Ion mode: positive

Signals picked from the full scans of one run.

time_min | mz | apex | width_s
5.00 | 141.968 | 4.5e1 | 50
5.00 | 435.047 | 3.7e1 | 7
5.02 | 399.023 | 6.4e1 | 4
5.02 | 436.030 | 2.3e1 | 7
5.02 | 182.201 | 2.1e1 | 5
5.05 | 111.025 | 3.9e1 | 6
5.07 | 178.046 | 1.6e2 | 4
5.07 | 114.044 | 9.9e1 | 4
5.07 | 141.004 | 3.5e1 | 13
5.08 | 139.996 | 3.6e1 | 24
5.10 | 561.242 | 5.7e1 | 3
5.10 | 182.976 | 2.7e1 | 22
5.12 | 108.971 | 1.8e1 | 8
5.14 | 303.064 | 6.5e2 | 4
5.14 | 400.016 | 1.3e2 | 4
5.14 | 304.071 | 1.1e2 | 4
5.14 | 111.024 | 8.4e1 | 4
5.14 | 112.023 | 3.6e1 | 6
5.17 | 138.988 | 5.9e1 | 54
5.17 | 101.972 | 4.4e1 | 101
5.19 | 114.971 | 2.2e1 | 11
5.19 | 297.099 | 2.1e1 | 8
5.20 | 184.997 | 5.3e1 | 8
5.20 | 187.939 | 2.1e1 | 6
5.39 | 139.996 | 4.1e1 | 78
5.41 | 135.978 | 1.9e1 | 20
5.44 | 125.974 | 2.8e1 | 19
5.48 | 186.977 | 5.2e1 | 8
5.53 | 141.004 | 4.8e1 | 11
5.54 | 125.971 | 2.8e1 | 10
5.56 | 111.025 | 6.0e1 | 8
5.56 | 101.972 | 4.3e1 | 155
5.56 | 141.967 | 4.1e1 | 20
5.61 | 184.997 | 5.6e1 | 36
5.63 | 154.976 | 3.3e1 | 93
5.66 | 119.966 | 1.9e1 | 8
5.75 | 202.136 | 8.3e1 | 5
5.76 | 138.988 | 6.5e1 | 70
5.78 | 179.001 | 1.9e1 | 45
5.83 | 130.975 | 2.1e1 | 34
5.83 | 108.968 | 1.9e1 | 33
5.87 | 140.962 | 4.3e1 | 6
5.88 | 187.934 | 2.0e1 | 11
5.90 | 111.025 | 5.8e1 | 17
5.90 | 112.021 | 2.0e1 | 7
5.93 | 125.973 | 3.5e1 | 79
5.93 | 114.974 | 2.2e1 | 9
5.95 | 211.178 | 2.1e1 | 4
5.95 | 182.975 | 2.1e1 | 19
6.00 | 158.971 | 1.0e2 | 344
6.02 | 141.967 | 4.5e1 | 20
6.02 | 128.958 | 2.2e1 | 6
6.07 | 130.972 | 2.1e1 | 7
6.10 | 145.963 | 6.5e1 | 108
6.12 | 141.003 | 4.4e1 | 18
6.14 | 111.025 | 6.4e1 | 9
6.14 | 184.998 | 5.4e1 | 19
6.17 | 140.962 | 5.5e1 | 28
6.17 | 128.960 | 2.5e1 | 70
6.22 | 182.971 | 2.9e1 | 21
6.24 | 187.938 | 2.6e1 | 30
6.26 | 143.000 | 2.2e1 | 4
6.27 | 141.966 | 4.5e1 | 33
6.29 | 130.974 | 2.4e1 | 61
6.31 | 141.971 | 4.1e1 | 20
6.34 | 545.251 | 2.2e1 | 7
6.34 | 143.003 | 1.9e1 | 5
6.39 | 111.024 | 1.1e2 | 6
6.39 | 112.023 | 5.0e1 | 4
6.43 | 397.060 | 5.0e1 | 4
6.44 | 187.935 | 2.4e1 | 9
6.46 | 182.977 | 2.7e1 | 11
6.48 | 185.936 | 2.0e1 | 26
6.48 | 100.963 | 2.0e1 | 8
6.51 | 115.971 | 2.0e2 | 492
6.51 | 545.251 | 1.1e2 | 5
6.53 | 601.168 | 3.5e1 | 6
6.53 | 603.177 | 2.2e1 | 5
6.56 | 112.025 | 1.8e1 | 8
6.58 | 111.025 | 6.7e1 | 5
6.60 | 186.978 | 5.7e1 | 8
6.60 | 112.021 | 2.4e1 | 6
6.60 | 109.977 | 2.1e1 | 36
6.61 | 113.971 | 5.3e1 | 112
6.61 | 154.975 | 2.4e1 | 5
6.68 | 112.964 | 2.1e1 | 32
6.70 | 186.964 | 4.7e1 | 6
6.70 | 182.973 | 2.6e1 | 21
6.70 | 128.960 | 2.5e1 | 67
6.72 | 142.998 | 2.0e1 | 11
6.80 | 184.935 | 2.0e1 | 12
6.82 | 145.965 | 5.6e1 | 32
6.84 | 112.022 | 2.6e1 | 8
6.85 | 138.985 | 5.8e1 | 13
6.87 | 140.962 | 5.1e1 | 27
6.87 | 187.936 | 2.2e1 | 18
6.92 | 111.025 | 6.6e1 | 12
6.92 | 112.022 | 3.1e1 | 13
6.92 | 179.003 | 2.1e1 | 27
6.94 | 100.965 | 2.0e1 | 18
7.01 | 135.980 | 1.8e1 | 8
7.02 | 297.106 | 2.2e1 | 7
7.04 | 182.972 | 2.5e1 | 19
7.06 | 108.969 | 2.3e1 | 44
7.07 | 143.000 | 2.4e1 | 12
7.11 | 125.972 | 2.9e1 | 37
7.18 | 114.977 | 2.0e1 | 9
7.19 | 185.936 | 2.2e1 | 34
7.21 | 135.977 | 2.5e1 | 39
7.23 | 153.970 | 2.0e1 | 30
7.26 | 139.996 | 4.1e1 | 75
7.26 | 187.936 | 2.4e1 | 16
7.28 | 111.024 | 1.6e2 | 7
7.28 | 112.022 | 6.4e1 | 6
7.28 | 111.525 | 1.9e1 | 4
7.30 | 141.968 | 5.1e1 | 7
7.31 | 100.964 | 2.4e1 | 27
7.36 | 133.984 | 4.6e1 | 95
7.38 | 138.988 | 6.6e1 | 53
7.40 | 184.996 | 6.7e1 | 65
7.41 | 182.974 | 2.6e1 | 33
7.43 | 186.972 | 5.1e1 | 9
7.50 | 117.967 | 9.3e1 | 415
7.50 | 149.944 | 2.0e1 | 9
7.52 | 140.960 | 4.8e1 | 24
7.52 | 130.976 | 3.0e1 | 11
7.52 | 243.899 | 2.1e1 | 15
7.58 | 138.987 | 6.5e1 | 12
7.62 | 142.990 | 2.5e1 | 10
7.64 | 154.978 | 2.9e1 | 12
7.65 | 135.979 | 2.1e1 | 15
7.67 | 137.973 | 4.8e1 | 253
7.67 | 114.977 | 1.9e1 | 10
7.70 | 187.940 | 2.6e1 | 13
7.74 | 100.967 | 2.0e1 | 30
7.75 | 179.001 | 2.1e1 | 7
7.77 | 154.975 | 2.5e1 | 17
7.81 | 108.967 | 1.9e1 | 19
7.84 | 184.997 | 5.5e1 | 92
7.86 | 112.022 | 4.7e1 | 10
7.86 | 114.973 | 2.3e1 | 10
7.87 | 130.977 | 2.7e1 | 8
7.87 | 184.935 | 2.4e1 | 39
7.87 | 128.962 | 2.1e1 | 55
7.92 | 125.973 | 3.0e1 | 87
7.92 | 181.937 | 2.3e1 | 19
7.94 | 100.514 | 2.6e2 | 631
7.94 | 184.994 | 4.9e1 | 17
7.96 | 111.024 | 1.0e2 | 5
8.01 | 130.973 | 2.3e1 | 12
8.03 | 139.998 | 2.9e1 | 23
8.03 | 114.978 | 1.9e1 | 10
8.04 | 243.901 | 2.6e1 | 13
8.15 | 138.987 | 6.9e1 | 121
8.15 | 130.975 | 2.5e1 | 15
8.15 | 181.937 | 1.9e1 | 19
8.18 | 101.974 | 4.3e1 | 13
8.21 | 141.004 | 4.7e1 | 39
8.23 | 141.968 | 5.7e1 | 48
8.25 | 137.974 | 3.9e1 | 26
8.25 | 187.935 | 3.3e1 | 28
8.25 | 139.995 | 3.2e1 | 5
8.28 | 112.962 | 2.3e1 | 16
8.30 | 111.025 | 1.1e2 | 4
8.32 | 100.966 | 1.9e1 | 12
8.35 | 140.961 | 4.6e1 | 10
8.40 | 186.992 | 3.2e1 | 8
8.42 | 135.980 | 1.8e1 | 7
8.43 | 111.024 | 9.0e1 | 4
8.43 | 112.023 | 3.8e1 | 6
8.43 | 154.976 | 2.6e1 | 27
8.45 | 139.996 | 4.3e1 | 92
8.45 | 182.974 | 2.1e1 | 8
8.52 | 140.960 | 3.9e1 | 9
8.54 | 145.963 | 6.2e1 | 173
8.54 | 114.971 | 2.5e1 | 4
8.59 | 154.979 | 2.4e1 | 13
8.60 | 187.932 | 2.5e1 | 8
8.60 | 116.971 | 1.9e1 | 11
8.64 | 141.969 | 5.4e1 | 20
8.66 | 143.000 | 2.8e1 | 11
8.67 | 112.966 | 2.6e1 | 32
8.69 | 130.977 | 1.9e1 | 10
8.71 | 135.979 | 2.2e1 | 22
8.77 | 186.964 | 4.5e1 | 9
8.81 | 137.973 | 4.5e1 | 78
8.81 | 119.966 | 1.9e1 | 53
8.86 | 114.970 | 2.3e1 | 22
8.88 | 140.961 | 4.9e1 | 7
8.91 | 149.947 | 1.9e1 | 5
8.93 | 112.022 | 4.2e1 | 10
8.96 | 185.935 | 2.6e1 | 14
8.96 | 187.937 | 2.4e1 | 15
9.01 | 140.965 | 4.6e1 | 12
9.03 | 112.964 | 2.0e1 | 27
9.05 | 243.903 | 2.6e1 | 13
9.08 | 105.076 | 3.5e1 | 15
9.08 | 297.098 | 1.9e1 | 18
9.10 | 404.228 | 3.9e1 | 5
9.10 | 142.998 | 2.8e1 | 7
9.13 | 182.972 | 2.1e1 | 20
9.15 | 141.968 | 5.5e1 | 158
9.15 | 141.001 | 4.7e1 | 16
9.15 | 488.286 | 2.1e1 | 9
9.17 | 140.961 | 3.9e1 | 7
9.17 | 154.977 | 2.8e1 | 34
9.17 | 125.975 | 2.5e1 | 14
9.17 | 323.059 | 2.4e1 | 7
9.20 | 323.063 | 2.7e1 | 7
9.22 | 474.270 | 5.1e1 | 8
9.22 | 112.967 | 2.4e1 | 26
9.23 | 387.201 | 4.2e2 | 15
9.23 | 418.246 | 8.4e1 | 14
9.23 | 489.131 | 4.9e1 | 12
9.25 | 121.072 | 6.3e1 | 15
9.25 | 466.244 | 4.4e1 | 14
9.28 | 187.936 | 2.9e1 | 11
9.35 | 181.936 | 2.2e1 | 10
9.37 | 125.971 | 2.5e1 | 22
9.42 | 111.025 | 1.2e2 | 8
9.45 | 113.971 | 6.9e1 | 304
9.45 | 114.975 | 2.8e1 | 19
9.45 | 128.960 | 2.0e1 | 68
9.47 | 112.024 | 4.4e1 | 13
9.51 | 241.902 | 1.9e1 | 16
9.54 | 184.996 | 5.3e1 | 66
9.61 | 187.936 | 2.9e1 | 19
9.61 | 135.980 | 2.3e1 | 20
9.66 | 100.964 | 2.4e1 | 27
9.68 | 184.937 | 1.9e1 | 30
9.69 | 130.976 | 1.9e1 | 12
9.73 | 158.972 | 7.5e1 | 90
9.74 | 137.975 | 3.3e1 | 10
9.76 | 154.980 | 2.3e1 | 9
9.79 | 182.971 | 1.8e1 | 5
9.81 | 125.973 | 2.5e1 | 50
9.83 | 142.997 | 2.7e1 | 18
9.86 | 141.003 | 4.0e1 | 9
9.90 | 243.902 | 2.4e1 | 13
9.90 | 209.205 | 1.9e1 | 7
9.91 | 112.967 | 2.2e1 | 39
9.93 | 101.972 | 4.7e1 | 325
9.95 | 138.988 | 6.1e1 | 90
9.95 | 139.993 | 3.0e1 | 13
9.95 | 154.975 | 2.0e1 | 23
9.96 | 100.968 | 2.0e1 | 6
9.98 | 187.937 | 3.0e1 | 28
10.00 | 241.895 | 1.9e1 | 10
10.07 | 125.977 | 2.2e1 | 20
10.08 | 139.997 | 3.9e1 | 77
10.10 | 112.024 | 6.1e1 | 8
10.15 | 111.025 | 1.4e2 | 8
10.15 | 243.899 | 3.8e1 | 55
10.24 | 135.126 | 3.5e1 | 11
10.25 | 253.231 | 5.5e1 | 15
10.25 | 241.900 | 2.3e1 | 17
10.29 | 191.190 | 3.6e1 | 14
10.32 | 186.978 | 3.7e1 | 6
10.41 | 187.936 | 2.9e1 | 22
10.41 | 154.978 | 2.4e1 | 29
10.41 | 143.001 | 2.0e1 | 17
10.49 | 245.897 | 1.8e1 | 14
10.56 | 137.973 | 4.2e1 | 83
10.58 | 140.960 | 2.6e1 | 8
10.59 | 354.303 | 2.1e1 | 9
10.61 | 125.976 | 2.3e1 | 17
10.68 | 184.997 | 4.7e1 | 41
10.70 | 145.964 | 5.1e1 | 32
10.70 | 141.003 | 4.0e1 | 22
10.70 | 185.934 | 1.9e1 | 31
10.71 | 187.936 | 2.5e1 | 26
10.71 | 111.525 | 2.1e1 | 10
10.73 | 182.974 | 2.7e1 | 58
10.73 | 114.971 | 2.0e1 | 16
10.78 | 101.015 | 4.1e1 | 85
10.78 | 243.901 | 3.5e1 | 36
10.81 | 142.998 | 2.0e1 | 9
10.88 | 141.003 | 4.1e1 | 9
10.90 | 111.025 | 1.5e2 | 16
10.95 | 140.963 | 3.5e1 | 21
11.02 | 154.976 | 2.1e1 | 39
11.05 | 243.899 | 3.7e1 | 16
11.07 | 145.963 | 5.3e1 | 67
11.12 | 141.966 | 3.7e1 | 11
11.16 | 133.984 | 4.0e1 | 24
11.24 | 112.023 | 6.0e1 | 10
11.24 | 143.000 | 2.6e1 | 7
11.33 | 154.981 | 2.1e1 | 7
11.34 | 112.023 | 6.4e1 | 4
11.39 | 142.997 | 2.1e1 | 9
11.39 | 101.078 | 2.0e1 | 7
11.44 | 182.974 | 1.9e1 | 17
11.46 | 141.002 | 6.0e1 | 21
11.48 | 138.990 | 6.3e1 | 9
11.51 | 182.971 | 2.1e1 | 13
11.56 | 184.936 | 1.9e1 | 21
11.73 | 139.994 | 3.1e1 | 19
11.82 | 140.996 | 4.7e1 | 7
11.84 | 241.898 | 2.2e1 | 11
11.85 | 245.893 | 2.1e1 | 15
11.90 | 117.968 | 7.3e1 | 92
11.92 | 138.987 | 6.0e1 | 28
12.02 | 141.969 | 4.8e1 | 46
12.02 | 528.441 | 3.4e1 | 8
12.02 | 111.528 | 1.9e1 | 18
12.04 | 158.974 | 3.4e1 | 20
12.04 | 572.473 | 2.0e1 | 12
12.07 | 141.006 | 3.7e1 | 6
12.09 | 484.414 | 2.9e1 | 6
12.11 | 111.025 | 1.3e2 | 5
12.11 | 112.023 | 6.2e1 | 23
12.12 | 139.996 | 3.2e1 | 23
12.14 | 184.995 | 4.6e1 | 6
12.24 | 141.968 | 3.9e1 | 31
12.26 | 184.999 | 5.0e1 | 26
12.26 | 158.972 | 2.5e1 | 26
12.29 | 139.999 | 3.1e1 | 6
12.31 | 243.901 | 4.4e1 | 44
12.41 | 243.896 | 3.4e1 | 6
12.43 | 100.018 | 6.3e1 | 120
12.43 | 186.995 | 2.5e1 | 17
12.43 | 100.965 | 2.0e1 | 18
12.45 | 111.025 | 1.6e2 | 5
12.45 | 112.023 | 5.6e1 | 4
12.45 | 140.000 | 4.7e1 | 13
12.45 | 142.998 | 1.9e1 | 6
12.46 | 101.078 | 2.4e1 | 53
12.50 | 138.989 | 5.9e1 | 64
12.63 | 149.034 | 5.8e1 | 8
12.63 | 276.070 | 2.8e1 | 8
12.65 | 245.893 | 1.9e1 | 20
12.67 | 113.022 | 1.9e1 | 8
12.69 | 141.992 | 1.8e1 | 5
12.72 | 133.984 | 4.3e1 | 8
12.75 | 142.999 | 2.2e1 | 15
12.75 | 137.974 | 1.9e1 | 28
12.82 | 158.971 | 2.0e1 | 14
12.91 | 100.968 | 2.0e1 | 17
12.94 | 138.988 | 6.3e1 | 36
12.97 | 101.514 | 4.8e1 | 501
12.97 | 139.996 | 3.6e1 | 60
13.03 | 141.003 | 4.7e1 | 34
13.04 | 111.025 | 1.5e2 | 22
13.04 | 112.024 | 6.5e1 | 12
13.06 | 158.976 | 2.5e1 | 17
13.06 | 186.988 | 2.3e1 | 8
13.08 | 241.900 | 1.9e1 | 25
13.14 | 147.943 | 2.3e1 | 7
13.16 | 245.897 | 2.4e1 | 24
13.21 | 141.972 | 2.4e1 | 9
13.35 | 145.965 | 5.3e1 | 114
13.37 | 141.968 | 3.0e1 | 25
13.38 | 135.977 | 1.8e1 | 10
13.40 | 186.996 | 2.3e1 | 12
13.42 | 141.001 | 4.4e1 | 5
13.43 | 111.025 | 1.8e2 | 5
13.43 | 112.023 | 7.5e1 | 5
13.43 | 111.527 | 2.7e1 | 4
13.48 | 141.007 | 3.1e1 | 6
13.48 | 142.999 | 2.2e1 | 21
13.62 | 111.025 | 1.8e2 | 5
13.62 | 112.023 | 9.1e1 | 4
13.62 | 243.900 | 5.5e1 | 75
13.62 | 186.991 | 2.3e1 | 13
13.65 | 113.972 | 3.8e1 | 44
13.65 | 702.587 | 2.3e1 | 7
13.72 | 101.972 | 3.6e1 | 45
13.74 | 141.964 | 2.3e1 | 10
13.76 | 133.983 | 4.1e1 | 26
13.77 | 790.639 | 2.7e1 | 14
13.79 | 117.970 | 4.5e1 | 12
13.82 | 139.997 | 3.2e1 | 21
13.82 | 747.607 | 2.5e1 | 17
13.84 | 111.025 | 1.2e2 | 8
13.84 | 790.622 | 3.8e1 | 6
13.88 | 746.608 | 4.7e1 | 18
13.89 | 702.579 | 6.8e1 | 15
13.89 | 245.897 | 2.4e1 | 21
13.93 | 658.548 | 7.0e1 | 29
13.93 | 145.967 | 3.7e1 | 9
13.94 | 241.900 | 1.9e1 | 13
13.98 | 659.554 | 2.4e1 | 16
14.06 | 101.077 | 3.4e1 | 70
14.06 | 615.526 | 2.0e1 | 21
14.08 | 526.463 | 5.4e1 | 16
14.10 | 790.631 | 2.4e1 | 5
14.10 | 149.944 | 2.0e1 | 26
14.11 | 182.974 | 5.3e1 | 111
14.15 | 184.998 | 4.5e1 | 21
14.15 | 746.597 | 3.6e1 | 6
14.15 | 482.433 | 3.3e1 | 14
14.20 | 139.995 | 3.2e1 | 42
14.23 | 141.970 | 2.2e1 | 11
14.23 | 245.895 | 2.1e1 | 4
14.27 | 614.517 | 7.3e1 | 9
14.27 | 184.994 | 3.5e1 | 9
14.28 | 112.023 | 5.8e1 | 8
14.28 | 145.963 | 3.4e1 | 20
14.28 | 659.540 | 2.0e1 | 8
14.30 | 133.984 | 2.3e1 | 22
